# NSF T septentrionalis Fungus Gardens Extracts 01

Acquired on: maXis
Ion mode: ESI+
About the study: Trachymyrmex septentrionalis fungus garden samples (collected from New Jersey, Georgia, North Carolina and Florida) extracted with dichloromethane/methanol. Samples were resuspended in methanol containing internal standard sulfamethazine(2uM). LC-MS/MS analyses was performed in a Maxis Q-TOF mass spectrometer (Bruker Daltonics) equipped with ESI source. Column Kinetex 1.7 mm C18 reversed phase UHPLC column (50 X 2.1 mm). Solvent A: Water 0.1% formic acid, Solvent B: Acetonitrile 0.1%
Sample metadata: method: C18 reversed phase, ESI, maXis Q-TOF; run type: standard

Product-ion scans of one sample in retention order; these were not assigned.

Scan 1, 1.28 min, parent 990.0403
[
235.115|914
337.114|1142
365.207|1213
368.790|1406
496.044|967
518.802|1160
568.981|879
582.746|1247
588.897|1459
638.128|826
650.953|1089
672.756|1442
672.815|721
756.643|668
763.763|668
772.975|897
790.982|1001
821.715|809
826.833|492
840.623|914
897.228|721
912.781|791
920.977|562
922.013|9999
923.003|1793
957.278|633
]

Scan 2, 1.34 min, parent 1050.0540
[
291.192|685
382.727|804
660.966|833
697.042|729
700.894|714
706.842|1027
747.059|1220
754.935|893
768.897|1622
792.742|863
799.787|818
809.245|729
814.968|908
817.797|982
838.636|461
857.053|461
866.146|1027
882.007|1101
885.978|655
921.999|9999
922.915|833
941.992|521
943.984|744
998.478|952
1005.978|1071
1029.924|937
1047.958|893
1048.045|536
]

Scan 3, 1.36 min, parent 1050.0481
[
247.160|582
278.039|826
279.187|755
501.255|673
691.861|1092
695.622|500
714.234|714
722.922|469
731.806|673
752.921|520
788.303|592
795.715|663
805.917|816
816.695|724
825.981|735
842.083|571
852.802|643
876.786|816
922.010|9999
923.042|1704
988.905|531
1002.927|428
1005.974|408
1012.043|531
1047.997|694
]

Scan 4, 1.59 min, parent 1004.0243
[
249.141|922
416.409|845
510.494|1122
634.795|467
661.812|611
694.821|555
700.841|511
712.029|522
749.760|745
776.953|756
830.030|589
899.155|666
921.992|1166
922.043|922
924.791|589
943.991|9999
944.984|1600
949.897|722
]

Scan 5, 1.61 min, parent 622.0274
[
231.108|741
243.942|526
253.198|247
278.949|487
321.868|208
348.868|357
348.939|227
352.943|351
393.958|494
395.969|403
413.977|377
415.966|455
420.808|325
426.899|240
432.813|429
442.923|455
455.985|533
475.980|727
478.015|247
478.858|422
488.235|383
490.821|344
515.187|474
540.004|1455
558.025|1722
559.020|474
619.028|338
622.031|9999
]

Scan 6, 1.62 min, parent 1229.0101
[
311.218|1022
352.819|637
670.111|938
694.448|1222
742.972|1323
859.919|1172
900.464|871
916.638|452
927.709|837
934.914|1507
935.629|1306
973.576|569
985.074|653
994.678|1440
1005.666|637
1047.786|1089
1050.736|519
1063.895|1273
1080.700|1273
1085.966|837
1096.978|1206
1114.996|435
1130.121|1055
1167.492|519
1229.016|9999
]

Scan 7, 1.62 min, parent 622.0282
[
198.860|553
338.816|322
364.038|327
374.931|705
393.969|316
394.032|372
402.958|367
403.063|293
415.960|384
423.169|457
425.037|310
438.883|417
440.912|401
475.986|327
476.880|322
477.993|1704
479.197|514
525.872|429
528.985|339
529.119|378
540.011|1044
540.664|322
541.007|339
543.014|293
558.020|722
559.013|496
562.767|344
622.032|9999
]

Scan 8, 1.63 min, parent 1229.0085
[
706.645|869
820.700|692
833.796|987
857.183|1237
864.307|1753
877.625|795
902.252|574
922.043|633
943.993|1944
966.681|560
967.874|619
971.796|854
992.025|515
992.525|486
1009.680|677
1013.939|810
1036.693|677
1043.615|928
1079.510|825
1173.005|619
1229.011|9999
]

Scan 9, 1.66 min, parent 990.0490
[
260.079|1280
412.080|649
508.952|1000
585.859|1017
586.597|1316
598.982|1053
632.974|772
693.837|754
702.833|965
720.537|789
730.795|1509
744.885|807
755.760|649
782.908|1017
784.781|1140
834.648|912
851.977|1000
858.700|1246
881.960|1492
897.725|474
922.014|9999
944.974|509
945.992|895
]

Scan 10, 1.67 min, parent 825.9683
[
303.970|1377
414.128|2795
518.659|938
519.890|619
522.932|1058
539.714|1058
545.849|659
548.702|938
567.012|1018
579.782|1238
586.071|659
589.597|519
597.994|679
604.802|858
650.648|918
665.675|1078
670.988|1117
679.764|1616
691.055|1277
696.135|1936
720.217|1756
726.981|1417
792.637|778
794.616|1398
822.020|1737
825.965|9999
]

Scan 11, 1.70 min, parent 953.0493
[
161.193|578
393.925|1123
426.915|589
440.772|611
499.308|916
578.806|709
618.765|512
620.994|938
682.955|894
701.787|523
703.235|469
733.739|731
769.987|611
774.596|840
804.345|632
819.419|752
829.856|785
832.850|534
836.957|600
922.009|9999
922.289|731
923.011|861
923.044|1058
924.026|654
]

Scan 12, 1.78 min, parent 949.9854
[
182.996|952
260.093|912
444.898|754
464.799|503
472.740|688
492.875|912
505.814|714
507.512|1150
530.790|423
533.691|754
606.705|542
611.857|688
639.912|820
640.727|1243
663.761|965
670.944|662
671.719|979
706.041|1084
706.964|450
743.919|793
754.951|741
765.675|727
789.983|674
922.017|9999
922.794|767
923.009|1428
924.008|503
]
